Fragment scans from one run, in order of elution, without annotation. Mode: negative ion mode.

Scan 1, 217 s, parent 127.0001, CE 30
115.1352 100
86.9100 95
120.1295 90
79.0768 86
80.1087 83
72.0246 79
74.0355 79
97.0852 78
95.0341 77
81.0910 77
116.1424 76
70.9758 75
107.0065 74

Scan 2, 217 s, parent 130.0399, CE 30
130.0402 100
89.0131 56
104.3254 16

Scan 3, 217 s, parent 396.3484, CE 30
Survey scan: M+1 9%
218.3106 100
218.3311 83
80.7569 60
173.5753 58
99.7614 55
165.9298 54
116.0364 53
72.0455 52
94.4648 51

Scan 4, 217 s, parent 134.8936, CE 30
134.8936 100
99.9241 1

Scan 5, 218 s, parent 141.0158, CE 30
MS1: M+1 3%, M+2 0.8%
115.9195 100
117.9317 91

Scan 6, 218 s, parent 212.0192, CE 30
148.1122 100
146.0966 43
141.0005 30
92.0493 28
156.0115 20
136.0428 18
134.0270 6

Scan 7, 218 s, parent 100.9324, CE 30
100.9324 100
76.9240 1

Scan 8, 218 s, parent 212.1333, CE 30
148.1122 100
146.0965 42
141.0004 29
92.0494 24
136.0427 23
156.0114 19
134.0268 5

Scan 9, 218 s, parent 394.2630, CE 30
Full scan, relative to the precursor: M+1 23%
220.2445 100
344.2060 79
331.1976 76
183.8990 66

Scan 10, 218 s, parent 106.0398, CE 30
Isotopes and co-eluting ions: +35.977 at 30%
106.0399 100
104.5615 4

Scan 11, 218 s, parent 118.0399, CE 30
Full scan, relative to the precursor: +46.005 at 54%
118.0400 100
100.9247 53
91.0289 52

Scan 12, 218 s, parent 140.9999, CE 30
73.3033 100
83.8555 87
80.1956 86

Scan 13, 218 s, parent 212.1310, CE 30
148.1122 100
146.0965 43
92.0494 28
141.0003 26
156.0116 21
136.0426 21

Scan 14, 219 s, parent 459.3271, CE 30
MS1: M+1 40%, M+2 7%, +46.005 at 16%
459.3270 100
114.8287 1
114.8381 1
220.7448 1

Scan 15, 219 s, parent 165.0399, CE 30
149.0085 100
165.0399 30

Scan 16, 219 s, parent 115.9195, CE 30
115.9196 100
89.0135 37
99.9245 27

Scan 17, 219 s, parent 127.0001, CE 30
126.9038 100
127.3824 22

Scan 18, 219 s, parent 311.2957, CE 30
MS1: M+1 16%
311.2956 100
311.1680 8

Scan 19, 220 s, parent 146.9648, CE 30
147.0278 100

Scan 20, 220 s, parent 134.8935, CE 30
134.8936 100
99.9247 2
95.5952 1
91.4126 1

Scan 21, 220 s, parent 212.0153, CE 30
148.1122 100
146.0966 42
141.0005 31
92.0493 30
136.0425 21
156.0115 21

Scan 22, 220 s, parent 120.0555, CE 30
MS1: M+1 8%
120.0554 100
119.9231 7
120.2326 7

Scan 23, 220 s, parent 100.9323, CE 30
100.9324 100
99.9246 64
100.9669 1
100.9524 1
99.9447 1

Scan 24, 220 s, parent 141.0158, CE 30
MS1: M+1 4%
141.0198 100
141.0448 30

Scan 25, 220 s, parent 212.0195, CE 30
148.1122 100
146.0964 46
141.0004 31
92.0493 26
136.0426 20
156.0115 20
134.0270 6

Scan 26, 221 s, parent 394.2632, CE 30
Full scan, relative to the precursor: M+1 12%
312.2979 100
220.2482 97
178.0856 64
138.8326 61
230.8918 59
246.8655 58

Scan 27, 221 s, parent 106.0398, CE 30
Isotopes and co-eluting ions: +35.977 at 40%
106.0398 100
96.6661 4
99.3373 3

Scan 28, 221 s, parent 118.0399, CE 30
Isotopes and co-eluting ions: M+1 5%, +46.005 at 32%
118.0400 100
100.9247 48
91.0290 18

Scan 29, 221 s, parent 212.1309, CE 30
148.1121 100
146.0965 50
141.0005 33
92.0493 30
136.0427 23
156.0114 23
134.0268 6

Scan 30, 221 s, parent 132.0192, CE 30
77.0132 100
91.0287 38
86.3013 23
114.6589 22

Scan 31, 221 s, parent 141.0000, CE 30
114.0086 100
99.9254 90
106.9771 85

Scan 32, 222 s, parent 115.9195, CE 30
115.9195 100
89.0132 25
99.9246 21
113.0810 5

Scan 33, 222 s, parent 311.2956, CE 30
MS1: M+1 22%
311.2957 100
218.7552 1

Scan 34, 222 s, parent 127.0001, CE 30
97.8541 100
117.6340 87

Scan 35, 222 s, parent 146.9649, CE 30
137.2097 100
119.9342 86
108.6718 84

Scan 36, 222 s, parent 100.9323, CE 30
100.9323 100
99.9246 55
99.8985 1

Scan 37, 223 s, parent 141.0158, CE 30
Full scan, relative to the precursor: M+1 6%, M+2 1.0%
141.0196 100
76.1117 59
84.7236 58
104.5512 52

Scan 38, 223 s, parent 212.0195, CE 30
148.1122 100
146.0964 48
92.0493 29
141.0005 28
136.0426 19
156.0116 19
134.0270 7

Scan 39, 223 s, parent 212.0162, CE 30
148.1122 100
146.0966 46
141.0005 29
92.0493 28
156.0116 22
136.0426 20
212.0127 7
134.0271 6

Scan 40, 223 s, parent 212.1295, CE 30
148.1121 100
146.0965 43
92.0493 28
141.0004 27
156.0113 18
136.0427 17
134.0268 5

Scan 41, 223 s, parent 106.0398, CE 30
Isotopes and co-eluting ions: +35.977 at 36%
106.0399 100
71.3237 3
94.5822 3

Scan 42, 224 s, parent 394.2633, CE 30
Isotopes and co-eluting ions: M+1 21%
220.7392 100
88.0522 67
353.0399 62
103.8540 60
119.2158 59

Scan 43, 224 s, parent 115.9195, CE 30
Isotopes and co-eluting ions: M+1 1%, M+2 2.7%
115.9195 100
89.0133 30
99.9248 22

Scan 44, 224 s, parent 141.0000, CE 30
122.4955 100
85.8246 97
85.7064 89
70.8423 86

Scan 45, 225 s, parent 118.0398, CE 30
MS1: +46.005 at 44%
118.0400 100
91.0288 46
100.9245 25

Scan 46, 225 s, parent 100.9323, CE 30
100.9324 100
99.9246 61

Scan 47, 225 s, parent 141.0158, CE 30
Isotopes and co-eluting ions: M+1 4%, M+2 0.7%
141.0195 100
100.4201 28
125.1882 26
82.9581 25
70.8609 24
96.5900 22

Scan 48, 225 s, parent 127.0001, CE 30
124.3657 100
82.0635 93
82.3549 90

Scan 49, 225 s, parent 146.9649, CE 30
130.1733 100
79.0204 96
119.9767 96
81.0514 95
115.0848 88
126.1180 88
145.0306 85
119.9487 83
98.9212 83
141.8233 81
140.0578 79
92.0079 77
77.0384 69

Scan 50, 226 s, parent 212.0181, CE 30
148.1121 100
146.0965 47
141.0005 32
92.0493 31
136.0426 22
156.0114 22

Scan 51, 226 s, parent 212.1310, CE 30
148.1122 100
146.0965 45
141.0005 29
92.0493 27
156.0113 23
136.0427 22
134.0270 6

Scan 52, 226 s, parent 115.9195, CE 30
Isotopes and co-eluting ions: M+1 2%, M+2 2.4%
115.9196 100
89.0133 28
99.9247 24

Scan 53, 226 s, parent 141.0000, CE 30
81.9430 100
119.4743 96
96.3989 91
80.4303 90

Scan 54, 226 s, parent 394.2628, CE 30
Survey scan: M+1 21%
304.2365 100
304.2726 56
260.5972 52
139.3287 51
78.3526 47
113.2297 46

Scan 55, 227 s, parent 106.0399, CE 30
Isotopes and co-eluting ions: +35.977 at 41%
106.0399 100
79.0289 4
98.0341 3
77.4275 3

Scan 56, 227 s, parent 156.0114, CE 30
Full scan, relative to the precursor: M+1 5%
156.0115 100
92.0493 41
129.0449 2
79.9800 2

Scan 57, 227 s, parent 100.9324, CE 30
100.9323 100
70.0431 1
81.0326 1

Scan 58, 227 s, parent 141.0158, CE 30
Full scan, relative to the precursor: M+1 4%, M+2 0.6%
141.0189 100
86.2046 60
96.4634 51
97.4725 45

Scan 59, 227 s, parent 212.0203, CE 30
148.1121 100
146.0965 48
92.0494 32
141.0005 32
136.0426 25
156.0117 24
134.0269 6

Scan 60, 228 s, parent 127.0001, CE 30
76.4460 100
106.4341 90

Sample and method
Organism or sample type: Homo sapiens
MS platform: Thermo Q Exactive HF hybrid Orbitrap
Mass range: lowmz
Genotype: HADHA mutant
Time: 12 days
Method: reversed phase C18, negative mode
Treatment: fatty acid supplementation
Material: iPSC-derived cardiomyocytes
Data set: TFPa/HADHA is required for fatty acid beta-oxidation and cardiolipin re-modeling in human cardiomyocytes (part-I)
